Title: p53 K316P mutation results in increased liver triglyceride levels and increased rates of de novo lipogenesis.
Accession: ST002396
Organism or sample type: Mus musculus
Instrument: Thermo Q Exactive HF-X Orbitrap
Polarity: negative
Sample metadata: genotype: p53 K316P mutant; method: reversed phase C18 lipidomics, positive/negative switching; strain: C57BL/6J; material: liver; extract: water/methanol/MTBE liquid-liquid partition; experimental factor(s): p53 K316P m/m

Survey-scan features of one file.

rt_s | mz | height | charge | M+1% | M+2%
283 | 782.617 | 2.2e5 | - | - | -
283 | 327.180 | 1.8e5 | - | - | -
283 | 419.257 | 1.7e5 | - | - | -
283 | 304.984 | 1.3e5 | - | - | -
283 | 300.991 | 1.1e5 | - | - | -
284 | 397.227 | 1.1e6 | 1 | 28 | -
284 | 636.351 | 8.5e5 | 1 | 25 | -
284 | 473.283 | 6.5e5 | 1 | 31 | -
284 | 668.288 | 4.1e5 | - | - | -
284 | 863.527 | 3.4e5 | 1 | 36 | -
284 | 365.164 | 3.0e5 | - | - | -
284 | 449.164 | 2.9e5 | - | - | -
284 | 713.286 | 2.7e5 | 1 | 68 | -
284 | 508.549 | 2.2e5 | - | - | -
284 | 1145.645 | 1.9e5 | - | - | -
284 | 637.517 | 1.8e5 | - | - | -
284 | 395.247 | 1.6e5 | - | - | -
284 | 568.125 | 1.3e5 | - | - | -
286 | 381.232 | 7.2e5 | 1 | 24 | -
286 | 1615.088 | 6.8e5 | 1 | 87 | 35
286 | 421.227 | 6.2e5 | - | - | -
286 | 1159.713 | 5.7e5 | - | - | -
286 | 1227.699 | 5.5e5 | 1 | 42 | -
286 | 279.164 | 5.2e5 | - | - | -
286 | 485.279 | 5.0e5 | - | - | -
286 | 425.258 | 4.6e5 | - | - | -
286 | 242.176 | 4.0e5 | - | - | -
286 | 218.744 | 3.8e5 | - | - | -
286 | 1683.075 | 2.8e5 | - | - | -
286 | 509.289 | 2.7e5 | - | - | -
286 | 1191.650 | 2.6e5 | - | - | -
286 | 365.237 | 2.1e5 | - | - | -
286 | 780.604 | 1.9e5 | - | - | -
286 | 411.242 | 1.6e5 | - | - | -
286 | 351.221 | 1.6e5 | - | - | -
286 | 250.936 | 1.3e5 | - | - | -
286 | 737.279 | 1.3e5 | - | - | -
287 | 297.153 | 1.1e6 | 1 | 20 | -
287 | 337.206 | 1.1e6 | - | - | -
287 | 441.253 | 6.6e5 | 1 | 24 | -
287 | 396.219 | 5.3e5 | - | - | -
287 | 329.249 | 4.2e5 | - | - | -
287 | 833.481 | 3.3e5 | - | - | -
287 | 639.533 | 3.1e5 | - | - | -
287 | 704.337 | 2.5e5 | - | - | -
287 | 1295.688 | 2.2e5 | - | - | -
287 | 1135.756 | 1.9e5 | - | - | -
287 | 557.337 | 1.9e5 | - | - | -
287 | 409.264 | 1.8e5 | - | - | -
287 | 254.987 | 1.7e5 | - | - | -
287 | 1799.114 | 1.6e5 | - | - | -
287 | 218.738 | 1.4e5 | - | - | -
287 | 323.013 | 1.2e5 | - | - | -
289 | 1003.676 | 3.8e5 | - | - | -
289 | 453.304 | 2.8e5 | - | - | -
289 | 573.332 | 2.1e5 | - | - | -
289 | 513.311 | 2.1e5 | - | - | -
289 | 379.001 | 1.5e5 | - | - | -
289 | 420.992 | 1.1e5 | - | - | -
290 | 534.358 | 2.7e5 | - | - | -
290 | 594.379 | 2.7e5 | - | - | -
293 | 832.478 | 4.7e5 | - | - | -
293 | 480.151 | 3.0e5 | 1 | 35 | -
294 | 300.992 | 1.0e5 | - | - | -
294 | 282.982 | 9.9e4 | - | - | -
294 | 370.995 | 8.5e4 | - | - | -
296 | 248.996 | 9.8e4 | - | - | -
296 | 257.005 | 9.3e4 | - | - | -
296 | 375.007 | 8.8e4 | - | - | -
296 | 367.020 | 8.2e4 | - | - | -
297 | 407.104 | 2.1e5 | - | - | -
297 | 623.301 | 1.2e5 | - | - | -
297 | 395.013 | 1.1e5 | - | - | -
297 | 648.224 | 1.1e5 | - | - | -
298 | 629.505 | 2.9e5 | - | - | -
298 | 279.233 | 2.5e5 | - | - | -
298 | 538.269 | 1.8e5 | - | - | -
298 | 442.072 | 1.7e5 | - | - | -
298 | 656.524 | 1.5e5 | - | - | -
298 | 340.984 | 1.2e5 | - | - | -
298 | 308.998 | 1.1e5 | - | - | -
298 | 467.014 | 1.1e5 | - | - | -
298 | 570.206 | 1.0e5 | - | - | -
298 | 469.029 | 8.8e4 | - | - | -
298 | 314.988 | 8.6e4 | - | - | -
298 | 394.996 | 8.3e4 | - | - | -
298 | 469.011 | 8.2e4 | - | - | -
298 | 428.998 | 6.7e4 | - | - | -
300 | 548.299 | 4.5e5 | 1 | 25 | -
300 | 580.235 | 4.2e5 | - | - | -
300 | 440.075 | 1.9e5 | - | - | -
300 | 863.550 | 1.9e5 | - | - | -
300 | 216.989 | 1.4e5 | - | - | -
300 | 380.998 | 1.3e5 | - | - | -
300 | 497.097 | 1.1e5 | - | - | -
300 | 316.984 | 1.1e5 | - | - | -
300 | 401.004 | 9.7e4 | - | - | -
300 | 463.002 | 9.3e4 | - | - | -
300 | 408.993 | 9.1e4 | - | - | -
300 | 437.023 | 7.3e4 | - | - | -
301 | 405.106 | 3.2e5 | - | - | -
301 | 440.999 | 1.6e5 | - | - | -
301 | 1366.981 | 1.1e5 | - | - | -
301 | 405.017 | 1.0e5 | - | - | -
301 | 442.994 | 9.1e4 | - | - | -
301 | 214.993 | 8.1e4 | - | - | -
303 | 506.326 | 1.7e5 | - | - | -
303 | 305.023 | 1.5e5 | - | - | -
303 | 350.989 | 1.2e5 | - | - | -
303 | 630.344 | 1.1e5 | - | - | -
303 | 318.982 | 1.0e5 | - | - | -
303 | 284.020 | 1.0e5 | - | - | -
303 | 331.000 | 9.0e4 | - | - | -
303 | 324.991 | 7.3e4 | - | - | -
304 | 441.204 | 5.5e5 | 1 | 32 | -
304 | 449.376 | 2.0e5 | - | - | -
304 | 487.195 | 1.8e5 | - | - | -
304 | 300.991 | 1.3e5 | - | - | -
304 | 430.995 | 1.2e5 | - | - | -
304 | 1185.835 | 1.1e5 | - | - | -
304 | 549.017 | 1.1e5 | - | - | -
304 | 864.532 | 1.1e5 | - | - | -
304 | 322.993 | 1.0e5 | - | - | -
304 | 493.030 | 9.5e4 | - | - | -
304 | 288.991 | 9.2e4 | - | - | -
304 | 396.991 | 7.4e4 | - | - | -
305 | 319.000 | 1.4e5 | - | - | -
305 | 489.192 | 1.2e5 | - | - | -
305 | 307.000 | 9.8e4 | - | - | -
305 | 247.000 | 9.5e4 | - | - | -
305 | 415.001 | 9.3e4 | - | - | -
305 | 454.995 | 9.1e4 | - | - | -
305 | 472.985 | 8.6e4 | - | - | -
305 | 232.984 | 7.5e4 | - | - | -
307 | 373.011 | 1.3e5 | - | - | -
308 | 525.018 | 1.1e5 | - | - | -
308 | 475.001 | 9.9e4 | - | - | -
308 | 442.019 | 9.8e4 | - | - | -
308 | 399.026 | 7.4e4 | - | - | -
308 | 385.010 | 6.6e4 | - | - | -
310 | 384.992 | 1.1e5 | - | - | -
310 | 358.995 | 9.6e4 | - | - | -
310 | 428.998 | 9.3e4 | - | - | -
310 | 458.988 | 7.8e4 | - | - | -
311 | 1265.981 | 1.1e5 | - | - | -
311 | 374.989 | 1.0e5 | - | - | -
311 | 292.984 | 1.0e5 | - | - | -
311 | 466.995 | 7.7e4 | - | - | -
312 | 473.004 | 1.1e5 | - | - | -
312 | 1466.972 | 1.1e5 | - | - | -
312 | 491.014 | 1.1e5 | - | - | -
312 | 351.007 | 1.0e5 | - | - | -
312 | 468.992 | 9.4e4 | - | - | -
312 | 413.004 | 8.4e4 | - | - | -
312 | 410.989 | 7.9e4 | - | - | -
312 | 228.947 | 6.6e4 | - | - | -
313 | 258.021 | 1.8e5 | - | - | -
313 | 248.996 | 1.2e5 | - | - | -
313 | 437.023 | 9.4e4 | - | - | -
314 | 365.004 | 9.6e4 | - | - | -
316 | 459.027 | 8.5e4 | - | - | -
317 | 408.992 | 9.9e4 | - | - | -
317 | 305.003 | 8.0e4 | - | - | -
317 | 425.023 | 6.5e4 | - | - | -
318 | 531.008 | 1.0e5 | - | - | -
318 | 406.995 | 8.8e4 | - | - | -
319 | 498.042 | 1.2e5 | - | - | -
319 | 348.991 | 1.1e5 | - | - | -
319 | 864.543 | 1.0e5 | - | - | -
321 | 1228.830 | 1.3e5 | - | - | -
321 | 204.989 | 1.2e5 | - | - | -
321 | 452.998 | 1.1e5 | - | - | -
321 | 395.013 | 7.2e4 | - | - | -
322 | 1091.755 | 1.9e5 | - | - | -
322 | 454.994 | 9.9e4 | - | - | -
322 | 398.989 | 7.5e4 | - | - | -
322 | 362.989 | 7.1e4 | - | - | -
322 | 470.988 | 6.4e4 | - | - | -
323 | 235.926 | 1.0e5 | - | - | -
323 | 373.011 | 8.3e4 | - | - | -
324 | 494.363 | 1.0e5 | - | - | -
324 | 382.995 | 1.0e5 | - | - | -
324 | 310.994 | 9.5e4 | - | - | -
324 | 338.988 | 7.9e4 | - | - | -
324 | 475.001 | 7.8e4 | - | - | -
324 | 361.010 | 6.7e4 | - | - | -
325 | 250.995 | 9.3e4 | - | - | -
325 | 318.982 | 9.2e4 | - | - | -
325 | 433.011 | 8.8e4 | - | - | -
325 | 394.995 | 8.1e4 | - | - | -
325 | 527.015 | 8.1e4 | - | - | -
328 | 522.357 | 4.1e5 | 1 | 34 | -
328 | 582.378 | 4.0e5 | 1 | 34 | -
328 | 356.998 | 8.7e4 | - | - | -
329 | 298.993 | 1.1e5 | - | - | -
329 | 374.988 | 7.8e4 | - | - | -
329 | 400.986 | 6.1e4 | - | - | -
330 | 1217.832 | 1.3e5 | - | - | -
330 | 909.037 | 9.3e4 | - | - | -
330 | 387.026 | 7.6e4 | - | - | -
